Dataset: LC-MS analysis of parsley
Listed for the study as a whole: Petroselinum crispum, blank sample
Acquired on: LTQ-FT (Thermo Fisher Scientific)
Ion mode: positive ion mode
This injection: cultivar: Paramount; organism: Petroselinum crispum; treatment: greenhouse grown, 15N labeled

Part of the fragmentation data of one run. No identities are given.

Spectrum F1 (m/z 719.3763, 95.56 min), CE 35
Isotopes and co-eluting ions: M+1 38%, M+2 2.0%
469.2023:38.2 / 472.9202:11.8 / 490.9910:9.5 / 507.3179:100.0 /
521.2728:10.7 / 631.5966:10.5 / 658.3316:7.5 / 682.5698:9.4 /
700.3704:39.7 / 701.2560:25.8

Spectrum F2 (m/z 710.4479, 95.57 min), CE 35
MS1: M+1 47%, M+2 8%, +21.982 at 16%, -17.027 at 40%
469.7060:14.5 / 470.3566:19.8 / 579.2617:13.3 / 597.7449:71.2 /
598.6428:100.0 / 674.6893:16.6 / 675.4951:15.4 / 679.5267:13.6 /
691.8589:16.3 / 692.6834:19.5

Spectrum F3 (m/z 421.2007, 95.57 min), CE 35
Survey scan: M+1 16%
287.1270:17.2 / 299.0971:20.7 / 313.0967:49.0 / 319.1297:8.0 /
327.2933:13.1 / 337.1866:28.1 / 341.2605:13.7 / 363.1555:7.7 /
365.1786:100.0 / 403.3511:18.5

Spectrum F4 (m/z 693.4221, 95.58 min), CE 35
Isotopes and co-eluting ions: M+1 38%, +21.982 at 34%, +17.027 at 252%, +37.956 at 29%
325.2590:25.8 / 366.7859:44.7 / 393.4236:29.3 / 461.5607:27.9 /
489.4518:46.9 / 531.4892:43.8 / 561.2629:27.6 / 633.2087:49.3 /
674.3258:29.5 / 675.4734:100.0

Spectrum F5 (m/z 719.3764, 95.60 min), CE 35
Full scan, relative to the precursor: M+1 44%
421.0620:16.1 / 469.1500:22.4 / 507.2072:100.0 / 519.1727:12.7 /
615.6292:15.1 / 659.5989:13.1 / 661.5138:9.1 / 683.2797:17.4 /
701.2795:23.8 / 702.1924:13.2

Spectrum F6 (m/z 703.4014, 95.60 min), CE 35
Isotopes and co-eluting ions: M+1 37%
453.3445:27.7 / 491.2789:100.0

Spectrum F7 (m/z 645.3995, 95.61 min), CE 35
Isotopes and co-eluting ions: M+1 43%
269.2556:26.9 / 323.2473:17.6 / 341.2991:41.2 / 359.2856:21.4 /
395.2975:20.0 / 415.2881:31.8 / 433.2988:44.8 / 571.2617:17.6 /
609.4364:45.2 / 627.3759:100.0

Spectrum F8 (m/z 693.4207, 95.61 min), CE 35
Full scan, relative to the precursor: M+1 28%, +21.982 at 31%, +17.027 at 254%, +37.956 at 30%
350.3638:54.7 / 365.3435:53.7 / 449.6787:32.8 / 476.8313:32.3 /
493.4492:49.0 / 519.6016:28.0 / 523.2726:33.6 / 605.2759:30.2 /
633.5980:53.8 / 675.5475:100.0

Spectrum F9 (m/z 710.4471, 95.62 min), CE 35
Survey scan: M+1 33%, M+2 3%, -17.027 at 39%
335.3270:3.9 / 433.2617:3.3 / 479.3420:3.8 / 511.1889:3.5 /
599.5101:100.0 / 623.3837:5.3 / 637.7001:3.9 / 651.5361:7.0 /
675.6935:5.6 / 693.2935:8.7

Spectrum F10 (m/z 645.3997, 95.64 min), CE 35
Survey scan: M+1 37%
269.1973:22.5 / 323.3257:18.2 / 341.1635:33.6 / 359.2430:17.6 /
415.2597:22.8 / 433.1882:39.9 / 501.3668:19.3 / 571.3907:16.5 /
609.3450:47.6 / 627.3433:100.0

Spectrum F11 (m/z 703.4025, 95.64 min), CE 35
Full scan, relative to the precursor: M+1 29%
453.2784:27.2 / 491.3302:100.0

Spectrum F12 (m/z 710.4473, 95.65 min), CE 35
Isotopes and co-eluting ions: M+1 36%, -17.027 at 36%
279.2940:3.8 / 367.2831:4.4 / 479.6564:4.0 / 528.4469:4.6 /
529.4155:4.0 / 599.5696:100.0 / 623.6761:4.6 / 651.3382:4.2 /
679.2227:7.0 / 692.9882:8.6

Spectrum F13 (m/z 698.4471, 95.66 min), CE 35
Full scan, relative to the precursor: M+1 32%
337.3729:13.4 / 501.4938:15.1 / 502.5836:34.7 / 503.4128:100.0 /
514.2358:13.7 / 646.9053:24.5 / 647.5335:44.2 / 664.2050:11.7 /
665.1664:23.5 / 682.5639:14.9

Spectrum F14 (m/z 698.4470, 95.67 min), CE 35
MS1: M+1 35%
307.2602:3.2 / 409.3374:3.1 / 483.3442:6.3 / 501.3546:100.0 /
519.3545:2.0 / 627.4043:3.4 / 644.7115:2.7 / 645.4728:40.9 /
662.6990:3.6 / 663.4125:8.0

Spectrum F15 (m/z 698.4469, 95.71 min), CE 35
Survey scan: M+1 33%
307.3171:2.8 / 409.3704:3.3 / 483.4316:8.5 / 501.3656:100.0 /
519.3061:2.2 / 627.2748:2.8 / 645.3803:43.8 / 662.9006:10.0 /
663.5927:5.8

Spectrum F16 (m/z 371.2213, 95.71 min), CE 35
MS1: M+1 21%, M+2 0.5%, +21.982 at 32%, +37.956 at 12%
164.8453:4.6 / 272.1625:5.2 / 283.3130:15.7 / 295.1367:11.0 /
326.2513:5.0 / 336.1738:8.3 / 344.7438:14.2 / 354.3449:100.0 /
355.0835:10.5 / 355.8922:4.6

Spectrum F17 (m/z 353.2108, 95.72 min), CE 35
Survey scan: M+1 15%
151.0642:12.5 / 163.1248:19.7 / 191.1733:16.3 / 203.1811:92.6 /
253.2012:30.1 / 255.1189:100.0 / 269.2728:41.6 / 271.1256:29.2 /
297.2799:22.6 / 335.2180:62.2

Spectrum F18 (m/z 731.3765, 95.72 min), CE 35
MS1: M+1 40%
481.2493:21.4 / 501.4835:100.0 / 507.2222:74.9 / 601.1719:51.9 /
619.4371:20.5 / 671.5574:17.8 / 677.5475:42.2 / 695.2716:43.6 /
712.6878:39.7 / 713.5873:55.6

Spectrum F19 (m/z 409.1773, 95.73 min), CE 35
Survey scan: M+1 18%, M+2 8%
293.2510:9.0 / 297.1474:8.4 / 307.2137:7.7 / 309.3684:7.6 /
321.2057:12.7 / 335.2326:14.7 / 349.1206:39.4 / 351.2480:45.8 /
390.4424:100.0 / 391.3632:80.1

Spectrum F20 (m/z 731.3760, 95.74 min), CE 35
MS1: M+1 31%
501.1439:40.5 / 501.9816:22.7 / 507.2878:100.0 / 601.3207:29.9 /
619.6655:19.4 / 643.0644:24.0 / 671.5999:31.8 / 694.8011:22.3 /
695.4115:23.7 / 713.1034:58.6

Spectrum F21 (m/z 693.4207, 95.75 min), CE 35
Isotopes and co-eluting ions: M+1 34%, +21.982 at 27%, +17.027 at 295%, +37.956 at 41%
215.0369:25.2 / 493.0511:26.9 / 593.4647:29.8 / 608.2525:37.5 /
633.5556:100.0 / 638.6349:40.4 / 649.9913:34.7 / 663.6747:38.3 /
675.4036:52.5 / 676.2856:46.7

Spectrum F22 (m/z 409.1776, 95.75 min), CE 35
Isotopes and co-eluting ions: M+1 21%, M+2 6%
163.1795:6.5 / 251.0847:5.4 / 274.2039:8.0 / 283.1342:6.6 /
306.9926:5.4 / 349.1305:13.5 / 351.2353:5.4 / 373.1791:8.3 /
390.2756:100.0 / 391.4151:57.3

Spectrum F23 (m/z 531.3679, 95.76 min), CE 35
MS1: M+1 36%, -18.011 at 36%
196.8981:18.5 / 383.0952:19.2 / 421.3164:14.1 / 443.2708:20.6 /
447.4539:22.2 / 453.3318:21.9 / 457.4086:31.6 / 487.3929:16.3 /
503.3779:16.7 / 513.3018:100.0

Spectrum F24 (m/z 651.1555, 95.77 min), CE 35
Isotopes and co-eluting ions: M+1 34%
271.0334:100.0 / 403.2562:2.6 / 432.9850:5.4 / 475.2133:2.7 /
519.1559:62.9 / 565.0585:5.7

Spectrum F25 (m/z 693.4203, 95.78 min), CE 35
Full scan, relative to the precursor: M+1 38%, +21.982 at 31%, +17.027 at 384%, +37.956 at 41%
214.0179:15.7 / 377.2943:18.3 / 532.6583:17.8 / 612.5051:19.7 /
627.3957:21.3 / 635.4478:29.7 / 658.8004:16.6 / 663.3254:100.0 /
676.1156:94.7 / 677.6711:16.1

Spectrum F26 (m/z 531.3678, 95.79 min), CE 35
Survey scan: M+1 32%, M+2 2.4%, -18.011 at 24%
319.3950:30.6 / 351.3239:37.4 / 353.2908:21.8 / 397.1288:18.6 /
403.4619:18.3 / 443.3546:22.9 / 447.3729:42.6 / 457.4394:50.9 /
473.3260:24.9 / 513.4321:100.0

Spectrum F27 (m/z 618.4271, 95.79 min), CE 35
209.2397:17.5 / 221.1421:26.1 / 255.2281:23.5 / 313.2777:15.2 /
348.2382:15.9 / 383.2061:17.7 / 414.2936:23.0 / 490.4561:19.7 /
582.3472:69.3 / 600.3589:100.0

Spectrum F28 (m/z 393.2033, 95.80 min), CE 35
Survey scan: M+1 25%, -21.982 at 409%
162.1836:6.0 / 203.1027:6.7 / 295.2632:15.2 / 335.1340:5.4 /
358.2246:5.5 / 366.2684:11.3 / 375.2785:36.5 / 376.2717:45.0 /
378.2310:65.8 / 379.2453:100.0

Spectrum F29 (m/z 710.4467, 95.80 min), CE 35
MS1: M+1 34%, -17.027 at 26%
307.2947:10.3 / 379.4402:14.5 / 477.0857:11.5 / 501.4352:26.2 /
536.0208:9.8 / 599.4591:16.9 / 600.5159:100.0 / 677.2787:17.0 /
694.2597:18.5 / 695.1122:9.9

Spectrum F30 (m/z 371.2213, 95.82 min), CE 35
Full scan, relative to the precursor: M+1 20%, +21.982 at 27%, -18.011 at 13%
149.0336:7.0 / 151.0470:8.2 / 165.0298:18.3 / 205.0634:6.1 /
221.2054:7.0 / 253.1941:8.5 / 259.0323:7.3 / 271.1027:12.9 /
297.1816:9.8 / 353.2640:100.0

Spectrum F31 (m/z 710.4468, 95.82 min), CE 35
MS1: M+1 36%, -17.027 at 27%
351.9997:11.4 / 396.4819:11.4 / 463.5361:16.0 / 501.5250:34.5 /
515.4612:36.9 / 563.2071:11.9 / 599.4402:67.7 / 600.5172:100.0 /
694.4980:30.7 / 695.3876:14.5

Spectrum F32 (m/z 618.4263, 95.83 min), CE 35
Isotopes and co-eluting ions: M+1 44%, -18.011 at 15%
209.0104:10.8 / 211.1553:10.6 / 233.1855:17.2 / 414.3155:11.9 /
432.3060:12.1 / 475.3138:12.4 / 549.5604:10.7 / 564.3947:10.7 /
582.3265:69.6 / 600.3828:100.0

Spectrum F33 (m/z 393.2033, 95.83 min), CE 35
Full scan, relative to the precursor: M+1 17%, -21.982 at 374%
190.0934:5.9 / 226.1734:3.8 / 296.0790:10.6 / 309.2748:6.8 /
311.2276:6.0 / 360.3218:3.9 / 374.9158:7.7 / 376.2678:38.2 /
378.1939:61.0 / 379.2044:100.0

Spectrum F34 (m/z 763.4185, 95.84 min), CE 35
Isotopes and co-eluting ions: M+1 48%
575.6351:89.7 / 629.3710:49.7 / 658.9706:29.3 / 666.9836:23.9 /
702.7654:31.7 / 705.5450:52.5 / 728.4327:22.7 / 744.4323:76.6 /
745.1451:100.0 / 745.8005:35.1

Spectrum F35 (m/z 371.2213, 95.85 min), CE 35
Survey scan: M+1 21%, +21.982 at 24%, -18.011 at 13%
149.0625:15.6 / 151.0457:12.8 / 165.0666:37.6 / 191.0700:18.0 /
229.1028:12.1 / 253.1826:13.5 / 271.2764:19.2 / 297.0760:14.4 /
352.7497:30.7 / 353.3554:100.0

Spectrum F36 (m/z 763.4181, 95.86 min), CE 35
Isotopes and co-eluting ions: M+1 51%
365.2824:59.8 / 605.3127:70.2 / 633.1646:96.3 / 689.4610:51.7 /
700.4920:61.8 / 703.2490:98.5 / 713.6718:96.4 / 719.6252:97.8 /
726.6322:100.0 / 745.4567:64.0

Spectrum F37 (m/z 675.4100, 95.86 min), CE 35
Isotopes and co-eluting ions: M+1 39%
307.3203:22.7 / 361.1863:20.9 / 513.4176:77.0 / 527.3376:21.1 /
565.4717:15.9 / 575.5439:25.5 / 593.4521:86.9 / 629.4088:13.2 /
639.3611:38.5 / 657.2870:100.0

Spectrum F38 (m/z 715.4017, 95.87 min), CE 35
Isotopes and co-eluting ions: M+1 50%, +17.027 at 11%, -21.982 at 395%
465.2453:26.2 / 491.2887:100.0

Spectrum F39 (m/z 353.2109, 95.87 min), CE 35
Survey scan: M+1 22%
203.0485:21.2 / 204.2239:28.1 / 216.1713:8.8 / 253.7126:8.5 /
255.0931:14.2 / 256.2360:57.8 / 270.1693:8.6 / 272.0899:11.7 /
298.1805:14.3 / 336.2603:100.0

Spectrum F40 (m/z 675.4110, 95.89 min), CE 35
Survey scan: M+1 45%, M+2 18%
307.3151:34.2 / 407.2977:26.0 / 513.3981:95.9 / 527.4214:33.4 /
565.5466:20.2 / 575.4731:21.2 / 593.3270:75.9 / 601.3701:19.3 /
639.3114:64.6 / 657.4048:100.0

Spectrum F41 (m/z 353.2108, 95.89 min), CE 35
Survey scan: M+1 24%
191.9859:10.1 / 203.1678:26.6 / 204.1773:37.0 / 254.1203:15.1 /
255.2142:19.2 / 256.1795:29.4 / 270.2122:11.1 / 271.2640:8.8 /
298.0829:12.0 / 336.2714:100.0

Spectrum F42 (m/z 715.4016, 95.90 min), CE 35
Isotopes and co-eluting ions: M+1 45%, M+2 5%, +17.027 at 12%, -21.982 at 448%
465.2576:24.6 / 491.2908:100.0 / 492.3128:3.4

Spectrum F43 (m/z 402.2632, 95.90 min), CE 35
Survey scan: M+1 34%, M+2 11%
282.3483:28.5 / 302.7666:52.0 / 312.3055:55.6 / 317.2653:37.5 /
318.2418:27.3 / 319.0003:29.0 / 340.4013:100.0 / 356.2038:48.6 /
384.4301:50.8 / 386.8753:30.2

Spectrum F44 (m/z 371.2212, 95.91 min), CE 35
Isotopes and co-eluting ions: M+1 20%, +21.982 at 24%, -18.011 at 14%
120.9825:16.2 / 164.9255:8.1 / 169.8420:9.2 / 199.2076:11.0 /
229.9957:14.4 / 245.1851:14.7 / 312.2562:8.1 / 343.2021:13.3 /
355.3161:100.0 / 356.9789:17.2

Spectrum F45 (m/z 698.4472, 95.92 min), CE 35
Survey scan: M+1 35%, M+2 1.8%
263.1922:8.5 / 411.2902:9.5 / 484.0926:9.0 / 502.4284:100.0 /
551.3805:11.0 / 646.3106:57.9 / 655.5161:8.8 / 663.9662:23.6 /
664.5832:7.2 / 680.9366:14.2

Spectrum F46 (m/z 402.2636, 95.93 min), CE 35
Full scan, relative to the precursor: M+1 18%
150.9820:18.3 / 283.2642:28.2 / 312.3614:12.4 / 316.9294:31.3 /
318.2790:56.9 / 344.2262:17.0 / 350.3786:18.3 / 357.0101:15.8 /
384.3126:100.0 / 387.2649:24.8

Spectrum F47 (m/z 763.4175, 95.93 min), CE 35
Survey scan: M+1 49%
239.0099:34.3 / 277.1848:54.8 / 434.3798:35.6 / 531.4254:31.2 /
532.4923:30.1 / 645.9683:58.3 / 648.8061:75.3 / 667.9809:100.0 /
704.5582:36.4 / 746.2352:70.6

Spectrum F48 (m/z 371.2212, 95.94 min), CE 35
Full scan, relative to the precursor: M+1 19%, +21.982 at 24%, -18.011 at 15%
203.2295:6.0 / 281.9875:7.6 / 283.3470:20.4 / 295.1731:6.2 /
299.2228:18.4 / 314.2208:6.4 / 337.1927:7.7 / 354.2556:100.0 /
355.2017:90.0 / 356.2894:20.1

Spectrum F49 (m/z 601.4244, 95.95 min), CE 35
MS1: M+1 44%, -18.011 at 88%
341.3194:21.9 / 390.6991:37.4 / 411.3373:32.3 / 427.0699:25.6 /
460.8441:21.2 / 513.0724:27.1 / 543.4772:24.7 / 557.3022:25.7 /
565.4634:42.2 / 583.4595:100.0

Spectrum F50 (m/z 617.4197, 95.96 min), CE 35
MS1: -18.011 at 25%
199.0132:5.8 / 221.1251:6.2 / 225.1444:9.5 / 291.1837:5.1 /
409.3167:5.3 / 431.4124:10.1 / 443.2592:4.8 / 559.5381:11.4 /
581.4576:7.2 / 599.4130:100.0

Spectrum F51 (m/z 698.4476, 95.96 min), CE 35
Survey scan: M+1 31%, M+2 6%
339.3480:10.3 / 483.5740:13.7 / 501.2516:30.9 / 502.4048:100.0 /
628.2573:9.1 / 646.4612:83.3 / 655.0358:8.1 / 664.0327:22.1 /
669.4713:8.9 / 681.1954:18.2

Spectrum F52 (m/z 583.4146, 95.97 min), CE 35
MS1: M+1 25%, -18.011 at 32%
221.1944:10.7 / 261.0651:9.1 / 283.2628:9.9 / 343.4050:8.5 /
398.2672:10.2 / 453.2035:8.3 / 491.4744:16.2 / 523.4091:17.6 /
547.5236:9.4 / 565.4065:100.0

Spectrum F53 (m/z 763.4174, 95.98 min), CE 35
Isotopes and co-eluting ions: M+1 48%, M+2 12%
570.5728:35.8 / 587.3523:35.0 / 675.9161:54.7 / 676.9340:28.4 /
688.5408:50.2 / 690.4088:48.1 / 704.1646:32.8 / 715.1608:33.8 /
728.3429:49.3 / 746.5722:100.0

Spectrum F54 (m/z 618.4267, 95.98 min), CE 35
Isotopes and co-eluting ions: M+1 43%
207.0306:18.4 / 256.1878:17.7 / 296.3260:18.1 / 415.2105:19.4 /
433.4115:18.7 / 449.3054:17.6 / 491.3835:47.2 / 559.3638:25.6 /
583.4581:72.5 / 601.3085:100.0

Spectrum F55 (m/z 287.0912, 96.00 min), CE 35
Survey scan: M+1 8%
200.9913:2.1 / 202.9997:100.0

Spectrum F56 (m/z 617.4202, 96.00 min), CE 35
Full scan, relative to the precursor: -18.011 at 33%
207.1543:8.8 / 233.1588:9.2 / 327.1953:7.2 / 377.4056:9.1 /
413.3116:6.9 / 431.2838:18.8 / 525.3926:7.7 / 559.4603:12.4 /
581.4009:17.2 / 599.5276:100.0

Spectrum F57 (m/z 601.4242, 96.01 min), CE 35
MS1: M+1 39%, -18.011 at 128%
221.1835:15.8 / 255.1842:15.5 / 377.4224:14.4 / 379.1255:18.0 /
381.1735:13.5 / 411.2292:20.1 / 513.4223:25.3 / 517.3986:14.6 /
565.6182:66.1 / 583.3348:100.0

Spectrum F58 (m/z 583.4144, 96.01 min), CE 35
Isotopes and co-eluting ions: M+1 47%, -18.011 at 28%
207.0409:8.2 / 221.1912:9.0 / 277.1965:9.4 / 411.3947:9.9 /
425.2380:9.0 / 491.4299:21.0 / 509.3019:10.7 / 523.4167:9.6 /
547.5412:10.8 / 565.3400:100.0

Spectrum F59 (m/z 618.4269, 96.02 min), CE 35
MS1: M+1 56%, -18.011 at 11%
222.1297:14.0 / 273.0515:10.7 / 431.3680:10.2 / 477.4506:11.1 /
489.2618:12.4 / 491.2427:18.6 / 565.2288:14.1 / 573.3459:12.0 /
583.4049:38.8 / 601.4153:100.0

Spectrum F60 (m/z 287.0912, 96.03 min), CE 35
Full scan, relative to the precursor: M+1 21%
200.9445:2.5 / 203.0598:100.0

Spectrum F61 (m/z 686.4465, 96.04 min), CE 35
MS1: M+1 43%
335.3331:14.4 / 433.4996:6.0 / 442.4287:5.0 / 471.4236:19.7 /
483.5097:7.8 / 489.4838:100.0 / 507.1250:19.9 / 633.2784:61.0 /
651.3956:25.9 / 668.3705:17.7

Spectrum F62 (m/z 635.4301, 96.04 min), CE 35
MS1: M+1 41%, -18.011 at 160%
463.3652:23.1 / 464.9576:12.7 / 493.3508:35.0 / 515.3245:14.9 /
547.1316:14.7 / 575.4815:16.6 / 599.4819:12.3 / 603.1169:11.7 /
617.3672:100.0 / 618.3508:17.2

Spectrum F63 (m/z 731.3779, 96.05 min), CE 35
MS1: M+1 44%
426.4959:24.9 / 481.1409:28.8 / 508.2618:50.5 / 619.6115:100.0 /
625.6336:24.5 / 657.9492:31.4 / 673.3511:21.7 / 697.1486:55.4 /
713.5802:55.8 / 715.4284:26.1

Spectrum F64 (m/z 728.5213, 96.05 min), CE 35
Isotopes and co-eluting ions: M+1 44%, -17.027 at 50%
307.6638:9.3 / 315.3723:8.9 / 395.0734:10.9 / 428.1004:13.3 /
445.1572:10.5 / 490.1655:11.5 / 531.3997:21.9 / 599.5119:99.3 /
647.6091:17.6 / 710.9695:100.0

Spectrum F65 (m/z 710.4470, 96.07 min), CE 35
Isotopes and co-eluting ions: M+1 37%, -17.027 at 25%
340.6721:9.5 / 513.1127:9.8 / 597.3406:64.5 / 598.4448:100.0 /
635.4937:8.4 / 664.1585:10.0 / 675.2103:22.6 / 679.3882:7.8 /
691.3441:17.3 / 692.3395:13.6

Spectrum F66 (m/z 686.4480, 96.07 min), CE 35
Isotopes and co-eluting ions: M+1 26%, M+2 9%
229.0454:4.9 / 421.7165:7.8 / 429.0773:5.1 / 471.3846:13.7 /
489.3951:100.0 / 507.3181:16.2 / 628.0563:5.5 / 633.2223:43.1 /
651.2918:12.6 / 668.0866:4.4

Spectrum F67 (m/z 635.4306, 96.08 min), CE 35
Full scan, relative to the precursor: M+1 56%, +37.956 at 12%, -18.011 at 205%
393.2941:10.3 / 431.4105:10.0 / 493.3393:74.5 / 530.4352:9.9 /
547.5015:11.8 / 575.3287:10.4 / 599.3224:19.8 / 603.2178:9.9 /
617.3536:100.0 / 618.3309:17.2

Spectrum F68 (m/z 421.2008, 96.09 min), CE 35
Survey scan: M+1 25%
287.0813:16.5 / 299.0874:32.7 / 313.2502:52.2 / 337.2166:27.7 /
341.2102:9.8 / 361.3518:9.1 / 363.0673:9.9 / 365.1685:100.0 /
391.2273:16.6 / 403.3866:21.8

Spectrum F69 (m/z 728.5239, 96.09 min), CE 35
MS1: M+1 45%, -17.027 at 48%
531.4562:9.1 / 579.3829:7.6 / 582.5605:7.5 / 599.4882:100.0 /
627.8242:15.1 / 647.5345:9.2 / 654.0439:8.0 / 665.3921:11.5 /
674.7651:11.9 / 710.9604:69.1

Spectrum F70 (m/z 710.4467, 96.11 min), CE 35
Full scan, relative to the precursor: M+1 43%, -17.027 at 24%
454.7659:14.6 / 512.5867:22.4 / 530.8717:13.5 / 597.8076:100.0 /
598.7046:68.9 / 638.7198:13.1 / 673.5451:12.7 / 675.3804:18.3 /
692.3279:47.5 / 693.2941:20.4

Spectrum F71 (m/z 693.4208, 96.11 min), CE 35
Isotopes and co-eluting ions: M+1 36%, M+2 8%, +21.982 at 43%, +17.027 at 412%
235.2828:31.1 / 335.1749:24.0 / 520.3681:71.2 / 521.4356:29.7 /
593.4798:32.1 / 605.3054:24.1 / 633.1942:55.9 / 635.2910:29.8 /
647.2314:27.1 / 675.4064:100.0

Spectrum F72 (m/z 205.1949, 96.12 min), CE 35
81.0008:5.2 / 94.9823:21.5 / 106.9147:4.7 / 108.9755:24.7 /
121.0582:23.9 / 123.0677:8.7 / 135.1000:41.0 / 149.1240:100.0 /
163.1387:8.8 / 177.1715:2.6

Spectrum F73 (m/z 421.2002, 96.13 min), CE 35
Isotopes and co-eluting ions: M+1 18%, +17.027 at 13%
287.2007:25.6 / 299.0220:26.2 / 313.1390:64.5 / 327.1662:13.6 /
333.2901:11.0 / 337.3471:26.1 / 341.2156:11.7 / 363.3277:16.6 /
365.2111:100.0 / 403.3403:30.0

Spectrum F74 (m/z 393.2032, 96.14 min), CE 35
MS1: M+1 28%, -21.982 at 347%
188.8928:3.6 / 190.0546:4.2 / 202.9584:4.1 / 226.1034:8.3 /
279.1422:4.6 / 309.1804:4.8 / 365.2862:5.6 / 374.3332:7.8 /
375.3170:42.8 / 378.1509:100.0

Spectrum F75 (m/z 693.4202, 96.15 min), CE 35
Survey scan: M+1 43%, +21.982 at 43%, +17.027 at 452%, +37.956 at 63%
405.2112:34.1 / 415.3052:40.0 / 520.5521:54.2 / 521.4506:80.4 /
549.4839:36.6 / 563.3138:64.8 / 619.4863:54.5 / 633.6091:82.8 /
657.3661:34.7 / 674.9452:100.0

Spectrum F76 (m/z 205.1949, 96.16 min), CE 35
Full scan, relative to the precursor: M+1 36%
81.0299:4.9 / 95.0051:20.7 / 107.0136:7.1 / 109.0561:26.8 /
120.9836:20.5 / 123.0411:9.5 / 135.0738:43.2 / 149.0441:100.0 /
163.0425:12.4 / 177.1967:3.1

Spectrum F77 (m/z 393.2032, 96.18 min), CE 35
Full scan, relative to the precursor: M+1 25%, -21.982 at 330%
190.0219:6.6 / 191.1700:4.5 / 203.0109:8.2 / 226.0423:11.1 /
335.1581:5.5 / 360.1487:4.7 / 365.3096:7.0 / 375.2287:52.1 /
376.4124:4.4 / 378.2856:100.0

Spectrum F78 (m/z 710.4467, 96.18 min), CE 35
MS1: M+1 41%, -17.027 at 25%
293.3231:4.8 / 353.0377:3.5 / 511.2734:7.7 / 527.2387:3.8 /
598.4406:5.2 / 599.4793:100.0 / 633.3311:2.9 / 641.5919:3.7 /
651.2949:5.8 / 693.3017:8.6

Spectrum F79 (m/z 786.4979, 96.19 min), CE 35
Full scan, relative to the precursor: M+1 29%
307.3366:6.3 / 335.3654:7.3 / 471.3892:17.5 / 489.3868:100.0 /
507.4714:12.3 / 539.3304:17.0 / 557.4260:18.4 / 575.6221:33.2 /
633.6883:20.8 / 750.5058:7.1

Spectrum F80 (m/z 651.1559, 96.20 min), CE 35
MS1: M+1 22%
271.0340:100.0 / 272.1032:91.3 / 433.1935:4.1 / 434.0646:4.3 /
476.0690:4.5 / 519.2738:34.1 / 520.1855:60.6 / 608.1097:6.8 /
633.4300:13.5 / 634.3882:3.9

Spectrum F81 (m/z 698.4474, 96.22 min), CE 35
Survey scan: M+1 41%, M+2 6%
409.4235:4.9 / 483.4869:8.7 / 501.4420:100.0 / 519.4129:3.2 /
624.3195:3.0 / 627.3612:5.4 / 645.3708:42.7 / 663.1544:13.8 /
680.4921:3.0

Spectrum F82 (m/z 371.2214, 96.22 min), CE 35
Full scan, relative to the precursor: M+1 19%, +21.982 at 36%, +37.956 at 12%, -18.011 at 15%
164.9617:5.6 / 206.0505:4.6 / 256.2185:5.7 / 308.3225:5.4 /
322.8807:4.8 / 341.2071:4.6 / 353.1120:5.5 / 354.2507:100.0 /
355.3501:15.9 / 356.2859:5.7

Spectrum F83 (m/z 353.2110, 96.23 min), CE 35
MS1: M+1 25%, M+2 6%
163.1184:15.9 / 191.1206:12.1 / 203.1454:96.2 / 215.1357:20.1 /
253.1357:47.0 / 255.2290:100.0 / 269.2962:26.8 / 271.2260:22.3 /
297.1680:23.9 / 335.2097:70.2

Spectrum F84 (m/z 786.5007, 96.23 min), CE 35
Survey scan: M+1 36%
397.3267:7.5 / 489.3802:100.0 / 507.2064:10.4 / 539.4226:16.6 /
557.4335:23.3 / 575.5571:21.7 / 624.6436:8.9 / 719.6680:8.8 /
767.9455:20.5 / 769.3909:6.3

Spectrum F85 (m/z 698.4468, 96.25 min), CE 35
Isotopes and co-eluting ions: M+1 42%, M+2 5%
307.3049:4.1 / 483.1768:8.0 / 483.7939:3.3 / 501.4590:100.0 /
627.2371:2.7 / 645.3163:50.8 / 662.8163:8.4 / 663.5767:6.6 /
679.7044:3.6 / 680.4916:3.9

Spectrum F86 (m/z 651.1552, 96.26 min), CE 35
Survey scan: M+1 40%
271.0147:100.0 / 403.2225:2.3 / 433.0235:3.5 / 475.1108:4.3 /
519.0659:59.0 / 565.0669:4.9 / 633.3972:2.3

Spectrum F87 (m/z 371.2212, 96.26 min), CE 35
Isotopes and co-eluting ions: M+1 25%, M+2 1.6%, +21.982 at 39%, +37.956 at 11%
190.9743:6.6 / 192.1068:7.1 / 197.2073:5.2 / 228.7434:8.4 /
257.1719:9.1 / 283.2848:11.0 / 326.1432:24.1 / 329.1007:6.2 /
354.3786:100.0 / 356.2111:8.0

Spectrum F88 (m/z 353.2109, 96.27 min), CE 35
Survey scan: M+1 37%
203.2192:59.2 / 225.1236:10.7 / 253.1260:32.1 / 255.1562:100.0 /
265.1893:11.7 / 269.1508:24.6 / 271.2406:31.2 / 295.3242:15.2 /
297.1758:12.7 / 335.2158:75.5

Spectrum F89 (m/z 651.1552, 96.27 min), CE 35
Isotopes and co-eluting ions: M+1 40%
271.0481:98.1 / 272.0995:100.0 / 433.1100:5.0 / 434.2535:5.5 /
502.0322:4.1 / 519.3146:38.8 / 520.2142:83.5 / 566.1038:9.7 /
591.4528:5.5 / 633.4812:11.5

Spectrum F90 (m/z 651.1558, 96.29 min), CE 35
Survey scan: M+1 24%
271.0895:100.0 / 403.1321:2.4 / 433.0732:4.1 / 475.2047:2.7 /
519.1401:69.8 / 565.1715:5.1

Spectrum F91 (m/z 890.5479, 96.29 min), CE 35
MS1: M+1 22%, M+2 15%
367.2339:16.5 / 495.4102:20.1 / 531.4702:100.0 / 558.4840:18.8 /
671.5571:13.2 / 675.7990:34.3 / 846.3094:18.0 / 854.0273:21.4 /
855.4354:15.1 / 872.2003:38.8

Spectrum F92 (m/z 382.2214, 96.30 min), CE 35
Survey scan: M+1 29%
214.2390:18.7 / 268.0229:11.3 / 322.6863:24.4 / 324.2227:15.0 /
337.3642:11.4 / 339.2304:14.7 / 346.3677:18.6 / 348.2546:10.9 /
364.0879:100.0 / 365.3588:41.5

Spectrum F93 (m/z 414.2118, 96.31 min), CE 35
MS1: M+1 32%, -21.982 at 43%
170.1103:20.1 / 183.2222:19.9 / 204.7926:16.8 / 259.9168:20.1 /
301.2607:17.2 / 325.7718:18.9 / 368.1413:26.4 / 378.4587:16.7 /
395.3362:40.9 / 396.3400:100.0

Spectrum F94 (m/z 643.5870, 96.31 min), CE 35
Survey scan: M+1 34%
334.3996:26.1 / 369.1096:31.9 / 396.2910:27.1 / 427.2053:29.0 /
555.3581:32.9 / 597.0066:33.4 / 609.3111:27.2 / 611.5073:25.7 /
625.1517:100.0 / 626.4261:51.6

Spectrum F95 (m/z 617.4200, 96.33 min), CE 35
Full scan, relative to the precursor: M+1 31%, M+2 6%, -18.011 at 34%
221.1497:7.4 / 383.4583:12.7 / 414.3053:8.5 / 432.4379:15.8 /
490.4654:10.2 / 499.2619:7.6 / 560.4804:9.4 / 572.5375:10.5 /
582.3537:34.4 / 600.3812:100.0

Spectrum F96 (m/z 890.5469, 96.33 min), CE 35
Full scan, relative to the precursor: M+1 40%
531.4691:100.0 / 538.1875:12.0 / 555.6332:15.5 / 675.4146:19.4 /
757.6851:17.0 / 802.5693:12.3 / 830.8806:14.3 / 846.7823:20.9 /
854.8314:32.0 / 871.6475:20.9

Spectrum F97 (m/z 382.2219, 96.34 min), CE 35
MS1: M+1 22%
148.9452:10.6 / 180.0783:12.9 / 253.9023:11.1 / 306.0851:21.6 /
323.3874:10.9 / 331.0711:10.7 / 336.2991:15.3 / 340.0623:16.1 /
341.3001:14.0 / 364.0065:100.0

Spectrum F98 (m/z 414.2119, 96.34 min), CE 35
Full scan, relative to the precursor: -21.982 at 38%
175.1991:31.6 / 201.1110:26.6 / 354.1302:55.2 / 355.0040:36.6 /
356.6600:31.4 / 365.3536:39.6 / 368.3776:100.0 / 369.7650:35.3 /
393.2716:27.8 / 400.2171:39.9

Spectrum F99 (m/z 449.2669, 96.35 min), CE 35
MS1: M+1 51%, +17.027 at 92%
243.2899:5.8 / 253.2454:11.5 / 307.2065:11.9 / 361.2222:7.6 /
386.2518:5.4 / 387.4532:4.8 / 389.1720:6.0 / 391.2998:22.6 /
405.2652:14.4 / 431.3069:100.0

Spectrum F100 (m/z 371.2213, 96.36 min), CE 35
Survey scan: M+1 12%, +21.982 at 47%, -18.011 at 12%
203.2503:19.0 / 271.2582:21.8 / 283.1448:46.5 / 309.1337:39.6 /
311.2861:21.9 / 325.2643:27.1 / 327.1232:21.5 / 335.2614:18.7 /
352.7039:97.5 / 355.1165:100.0

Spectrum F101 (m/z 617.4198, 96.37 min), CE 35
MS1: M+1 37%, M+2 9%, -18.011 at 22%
222.1660:12.7 / 299.1902:13.4 / 301.1520:17.0 / 331.2371:13.2 /
366.3604:12.8 / 389.4175:13.2 / 432.1976:15.8 / 582.3410:26.8 /
599.8167:20.4 / 600.5497:100.0

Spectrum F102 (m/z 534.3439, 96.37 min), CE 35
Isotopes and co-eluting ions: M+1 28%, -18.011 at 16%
284.3326:45.6 / 311.0637:26.9 / 402.7844:25.7 / 463.4166:27.7 /
476.9639:31.1 / 487.9995:45.7 / 490.0726:27.3 / 515.5742:56.1 /
516.3441:100.0 / 517.3763:70.7

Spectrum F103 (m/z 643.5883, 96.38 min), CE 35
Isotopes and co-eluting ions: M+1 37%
323.1290:13.8 / 370.9468:23.4 / 431.4717:10.4 / 451.3526:9.1 /
453.7005:9.9 / 531.0378:9.6 / 555.4760:12.2 / 569.3123:24.2 /
585.4172:12.2 / 625.1547:100.0

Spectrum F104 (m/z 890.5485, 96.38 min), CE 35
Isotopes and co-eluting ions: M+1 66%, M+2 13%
323.0578:38.0 / 387.3304:37.8 / 531.4290:100.0 / 532.3491:39.0 /
535.0741:41.7 / 558.6669:36.9 / 563.4898:38.5 / 676.3841:63.0 /
772.8039:32.9 / 873.8690:79.5

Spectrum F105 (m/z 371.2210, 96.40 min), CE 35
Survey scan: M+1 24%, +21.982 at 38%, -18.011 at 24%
165.0288:32.0 / 205.0598:9.9 / 219.2120:10.6 / 269.0757:10.0 /
295.3320:13.2 / 297.0138:14.1 / 314.1535:10.6 / 341.1622:10.4 /
353.2660:100.0 / 355.0728:32.8

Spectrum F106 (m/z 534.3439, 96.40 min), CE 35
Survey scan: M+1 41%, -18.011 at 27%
185.1373:22.3 / 254.0124:27.2 / 274.1650:34.7 / 291.0301:38.0 /
327.7554:37.7 / 386.0883:21.6 / 471.0538:34.5 / 515.2488:20.1 /
516.5444:100.0 / 517.3882:68.1

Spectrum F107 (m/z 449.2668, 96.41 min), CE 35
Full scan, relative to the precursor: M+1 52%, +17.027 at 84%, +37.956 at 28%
331.0952:20.9 / 337.4015:68.4 / 349.3428:27.9 / 361.1841:78.4 /
373.3919:18.7 / 389.1678:65.8 / 391.2733:37.4 / 400.9827:33.2 /
405.1637:21.5 / 431.3149:100.0

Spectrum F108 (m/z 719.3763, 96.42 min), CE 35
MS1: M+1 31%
383.2689:56.1 / 441.3911:54.4 / 557.3646:41.9 / 560.3359:45.8 /
660.0038:48.5 / 671.8655:44.1 / 673.2965:46.8 / 683.3624:67.2 /
700.4785:100.0 / 701.5153:97.1

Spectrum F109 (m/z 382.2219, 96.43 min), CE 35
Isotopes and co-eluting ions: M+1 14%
138.8483:13.8 / 193.0024:12.9 / 222.1201:36.8 / 229.0576:14.1 /
248.0675:20.2 / 276.1551:12.8 / 310.3148:16.8 / 324.2405:32.0 /
366.4016:100.0 / 367.2722:18.9

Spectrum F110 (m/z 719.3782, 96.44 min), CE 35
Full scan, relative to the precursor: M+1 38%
264.8481:38.7 / 403.2485:26.1 / 413.2582:21.1 / 465.3563:26.6 /
491.2372:45.4 / 584.2337:100.0 / 585.2804:45.9 / 659.5702:23.3 /
700.5587:29.1 / 701.5051:63.3

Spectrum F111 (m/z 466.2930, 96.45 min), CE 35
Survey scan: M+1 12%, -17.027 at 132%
220.2013:14.6 / 266.0202:21.8 / 389.3004:32.5 / 407.0532:22.8 /
409.1461:30.2 / 420.2342:17.9 / 421.3694:14.5 / 423.2833:22.4 /
448.2987:100.0 / 457.1565:18.6

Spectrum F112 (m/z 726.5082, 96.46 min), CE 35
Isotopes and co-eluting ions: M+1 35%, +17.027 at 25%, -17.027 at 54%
501.1262:12.4 / 536.2712:14.6 / 585.1130:10.9 / 597.5417:81.4 /
617.3401:14.8 / 652.5224:13.5 / 666.1135:11.0 / 691.3267:11.9 /
707.6531:17.5 / 708.9457:100.0

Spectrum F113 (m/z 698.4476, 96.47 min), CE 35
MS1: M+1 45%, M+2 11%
241.0280:13.7 / 359.1909:11.6 / 431.7023:11.3 / 495.2379:11.8 /
501.8116:69.7 / 502.6057:100.0 / 610.3322:17.4 / 646.3360:91.1 /
664.3810:27.8 / 681.4205:22.1

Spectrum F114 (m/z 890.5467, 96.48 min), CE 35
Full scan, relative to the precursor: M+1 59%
338.1374:73.2 / 520.6823:36.5 / 532.3137:52.0 / 676.4629:66.7 /
725.4606:45.0 / 757.2825:52.1 / 777.1805:34.7 / 789.5506:42.6 /
805.5272:53.5 / 873.3329:100.0

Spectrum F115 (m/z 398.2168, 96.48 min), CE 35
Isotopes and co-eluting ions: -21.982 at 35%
181.1252:16.8 / 213.9882:27.8 / 323.8716:17.3 / 338.1649:18.5 /
340.0560:56.4 / 367.1112:29.2 / 379.0481:34.5 / 380.2957:100.0 /
381.4358:15.6 / 389.1640:24.1

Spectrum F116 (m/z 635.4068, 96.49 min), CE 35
419.3962:2.2 / 493.3865:100.0 / 575.5783:2.9 / 576.8604:2.0 /
599.4793:2.4 / 617.4303:88.7

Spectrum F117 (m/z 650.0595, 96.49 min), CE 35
255.0311:30.5 / 451.4715:29.7 / 459.0756:28.7 / 519.1175:27.9 /
537.5956:33.1 / 593.4478:37.6 / 603.4410:38.2 / 613.7823:27.1 /
631.3647:100.0 / 632.2631:25.3

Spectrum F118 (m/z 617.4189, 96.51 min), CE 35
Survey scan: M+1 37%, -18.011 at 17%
323.3006:7.5 / 377.2059:6.8 / 379.2299:12.9 / 413.2796:7.2 /
431.2678:15.6 / 529.4583:8.6 / 557.2750:7.3 / 559.5611:9.4 /
581.7401:18.0 / 599.4001:100.0
